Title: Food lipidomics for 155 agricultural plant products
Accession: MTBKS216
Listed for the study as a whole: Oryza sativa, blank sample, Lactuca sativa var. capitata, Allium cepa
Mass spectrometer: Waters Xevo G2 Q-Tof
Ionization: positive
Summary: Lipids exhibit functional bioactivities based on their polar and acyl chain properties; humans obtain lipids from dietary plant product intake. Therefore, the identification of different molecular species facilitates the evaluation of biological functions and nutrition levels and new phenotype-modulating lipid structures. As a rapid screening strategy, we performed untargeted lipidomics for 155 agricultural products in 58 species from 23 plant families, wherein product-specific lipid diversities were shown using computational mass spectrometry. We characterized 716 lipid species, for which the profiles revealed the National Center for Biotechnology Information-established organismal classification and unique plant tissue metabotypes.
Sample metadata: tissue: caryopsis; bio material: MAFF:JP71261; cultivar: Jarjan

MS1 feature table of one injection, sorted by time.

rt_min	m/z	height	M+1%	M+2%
3.19	185.115	8.3e2	-	-
3.19	195.125	6.6e2	-	-
3.20	415.354	1.7e3	-	-
3.20	478.353	1.4e3	-	-
3.20	463.325	9.7e2	-	-
3.20	311.297	9.3e2	-	-
3.20	288.187	8.3e2	-	-
3.20	150.026	8.3e2	-	-
3.20	179.110	8.2e2	-	-
3.20	251.127	7.0e2	-	-
3.20	394.300	6.9e2	-	-
3.21	450.345	1.7e3	21	-
3.21	397.286	9.9e2	-	-
3.21	819.528	6.4e2	-	-
3.23	211.100	9.4e2	-	-
3.23	113.134	8.1e2	-	-
3.23	281.134	7.9e2	-	-
3.23	450.361	7.4e2	-	-
3.23	195.141	6.9e2	-	-
3.23	461.352	6.7e2	-	-
3.25	251.187	1.5e3	-	-
3.25	391.194	1.0e3	-	-
3.25	269.244	9.7e2	-	-
3.25	479.356	7.9e2	-	-
3.26	213.116	1.0e3	-	-
3.26	188.950	9.2e2	-	-
3.26	225.111	8.3e2	-	-
3.26	205.083	8.3e2	-	-
3.26	195.105	6.4e2	-	-
3.27	597.412	1.6e3	-	-
3.27	259.190	6.8e2	-	-
3.27	425.383	6.5e2	-	-
3.27	299.254	6.3e2	-	-
3.29	139.043	1.1e3	-	-
3.29	209.085	7.4e2	-	-
3.29	269.250	6.6e2	-	-
3.30	255.159	9.0e2	-	-
3.30	241.146	7.4e2	-	-
3.30	199.136	6.5e2	-	-
3.30	199.169	6.3e2	-	-
3.31	155.109	1.1e3	-	-
3.31	144.981	6.1e2	-	-
3.33	776.578	1.2e3	-	-
3.33	151.096	7.3e2	-	-
3.34	505.209	1.3e3	-	-
3.34	181.121	1.2e3	-	-
3.34	255.122	9.1e2	-	-
3.34	185.118	9.1e2	-	-
3.34	617.440	7.1e2	-	-
3.35	790.549	7.4e2	-	-
3.35	197.157	6.2e2	-	-
3.36	201.117	8.9e2	-	-
3.36	269.247	7.5e2	-	-
3.36	185.123	5.9e2	-	-
3.37	171.155	1.1e3	-	-
3.37	405.297	9.1e2	-	-
3.37	280.160	8.6e2	-	-
3.37	774.559	1.5e3	-	-
3.37	123.080	1.4e3	-	-
3.37	167.033	1.0e3	-	-
3.37	139.049	1.0e3	-	-
3.37	201.109	5.9e2	-	-
3.38	816.574	1.7e3	65	-
3.38	288.183	1.1e3	-	-
3.38	121.124	9.8e2	-	-
3.38	422.326	7.4e2	-	-
3.38	141.089	6.7e2	-	-
3.39	798.559	1.4e3	-	-
3.39	195.139	1.2e3	-	-
3.39	312.322	8.8e2	-	-
3.39	165.089	8.8e2	-	-
3.39	799.576	8.2e2	-	-
3.39	524.391	8.0e2	-	-
3.40	129.104	9.6e2	-	-
3.41	255.157	1.1e3	-	-
3.41	171.103	9.8e2	-	-
3.42	211.096	1.2e3	-	-
3.42	188.956	1.0e3	-	-
3.42	239.129	7.4e2	-	-
3.42	227.202	6.7e2	-	-
3.42	421.379	6.3e2	-	-
3.44	369.382	1.4e3	-	-
3.44	450.346	7.1e2	-	-
3.46	171.150	1.4e3	-	-
3.46	241.144	7.5e2	-	-
3.46	151.100	7.1e2	-	-
3.49	601.440	1.3e3	-	-
3.49	229.142	1.3e3	-	-
3.49	193.144	1.1e3	-	-
3.49	260.150	1.1e3	-	-
3.49	267.161	7.0e2	-	-
3.49	215.129	6.4e2	-	-
3.49	209.121	6.2e2	-	-
3.49	229.107	5.9e2	-	-
3.52	393.287	1.4e3	-	-
3.52	477.361	9.8e2	-	-
3.52	464.370	7.4e2	-	-
3.52	211.099	7.1e2	-	-
3.52	215.166	6.7e2	-	-
3.52	137.095	6.6e2	-	-
